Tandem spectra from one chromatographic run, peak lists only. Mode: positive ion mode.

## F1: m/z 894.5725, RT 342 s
184.072  44
695.501  190
717.482  260
815.466  117
836.519  200
854.563  281
858.507  999
858.609  95
872.583  347
894.574  317

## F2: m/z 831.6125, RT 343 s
184.073  999
185.076  138
792.554  635
828.919  60

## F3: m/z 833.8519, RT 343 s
184.073  179
831.573  999

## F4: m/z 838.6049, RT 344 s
184.073  53
653.540  33
695.502  70
696.505  127
697.508  999
780.553  459
831.573  72
833.569  37

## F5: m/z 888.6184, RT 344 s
184.073  179
695.502  41
703.559  61
830.569  640
880.585  999
888.609  223

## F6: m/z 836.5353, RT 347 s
341.305  92
385.274  63
398.269  65
421.272  31
649.462  47
651.533  999
652.605  65
653.008  89
653.209  90
653.400  80
653.591  64
653.808  36
695.503  226
833.877  32
836.543  501

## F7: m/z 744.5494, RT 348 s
184.074  277
311.258  102
542.495  32
597.489  818
666.484  52
706.539  68
725.555  207
738.523  999
744.554  779

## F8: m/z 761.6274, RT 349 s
184.074  521
597.486  343
703.573  999
706.539  34
725.558  80
738.521  506
744.553  769

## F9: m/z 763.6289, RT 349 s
184.074  112
577.519  60
578.522  553
597.490  53
621.487  66
622.491  999
703.576  501
705.580  83
738.524  98
744.549  168
761.600  169

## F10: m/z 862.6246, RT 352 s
184.073  205
520.510  83
677.549  520
844.614  90
856.587  999

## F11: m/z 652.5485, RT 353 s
341.306  114
627.535  999

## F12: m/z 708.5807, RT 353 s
184.073  999
185.076  374
186.078  182
341.305  31
627.536  474
652.536  211
706.287  59

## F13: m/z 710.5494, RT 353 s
184.073  363
185.076  118
186.078  61
708.545  999
710.551  147

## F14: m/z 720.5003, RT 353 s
184.073  163
185.074  55
186.077  43
336.233  30
385.271  58
708.545  999
710.549  332
720.506  220

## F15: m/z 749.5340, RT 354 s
184.074  877
185.076  144
577.513  35
712.578  34
730.595  999

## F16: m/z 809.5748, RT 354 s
184.073  309
730.591  34
782.571  999
809.579  413

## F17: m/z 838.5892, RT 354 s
651.534  68
652.537  105
653.540  498
697.517  999
782.571  97
809.581  87

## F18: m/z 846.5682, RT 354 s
651.536  40
652.537  56
653.542  305
697.519  999
838.541  271

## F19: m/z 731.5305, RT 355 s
184.073  999
185.076  348
186.078  149
369.353  220
713.582  52

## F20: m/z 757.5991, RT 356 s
184.073  999
185.077  144
385.276  34
605.495  32
732.555  526
746.518  301

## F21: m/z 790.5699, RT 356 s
184.073  189
369.352  63
605.541  67
649.511  143
732.554  999
757.559  231
790.578  371

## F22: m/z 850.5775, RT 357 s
184.073  157
651.530  107
763.464  30
794.570  30
832.588  999
850.568  168

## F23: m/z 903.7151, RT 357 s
184.073  39
651.533  228
732.558  44
763.453  63
832.580  999
850.564  516

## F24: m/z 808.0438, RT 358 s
124.999  40
184.072  999
185.075  219
186.077  40
623.506  42
764.537  60

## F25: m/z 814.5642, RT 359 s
184.074  139
185.076  31
342.306  37
627.534  93
628.537  133
629.541  672
673.519  999
807.574  322
808.576  364

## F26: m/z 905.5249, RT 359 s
184.073  58
207.999  32
627.540  80
628.540  325
629.543  230
673.519  674
771.492  35
814.534  788
858.530  999
888.569  76

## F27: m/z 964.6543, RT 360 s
184.073  86
627.536  98
628.536  419
629.545  148
673.519  359
806.568  50
807.577  51
814.543  389
845.521  53
858.543  614
888.576  89
905.547  999
906.606  602
964.646  258

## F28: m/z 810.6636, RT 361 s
124.999  38
184.073  999
185.076  164
186.077  154
187.080  34
496.339  38
625.519  38
806.572  930

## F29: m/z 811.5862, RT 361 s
184.073  525
185.077  239
186.077  235
187.080  55
625.523  55
626.529  34
806.567  327
807.987  20
811.584  999

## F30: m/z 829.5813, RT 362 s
146.981  55
623.505  86
624.505  87
645.485  842
646.488  865
769.480  771
770.481  999
826.902  46

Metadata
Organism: Mus musculus
Time: 1 year old
Genotype: Abca1/Abcg1 double knockout, cone specific
Material: retinal tissue
Data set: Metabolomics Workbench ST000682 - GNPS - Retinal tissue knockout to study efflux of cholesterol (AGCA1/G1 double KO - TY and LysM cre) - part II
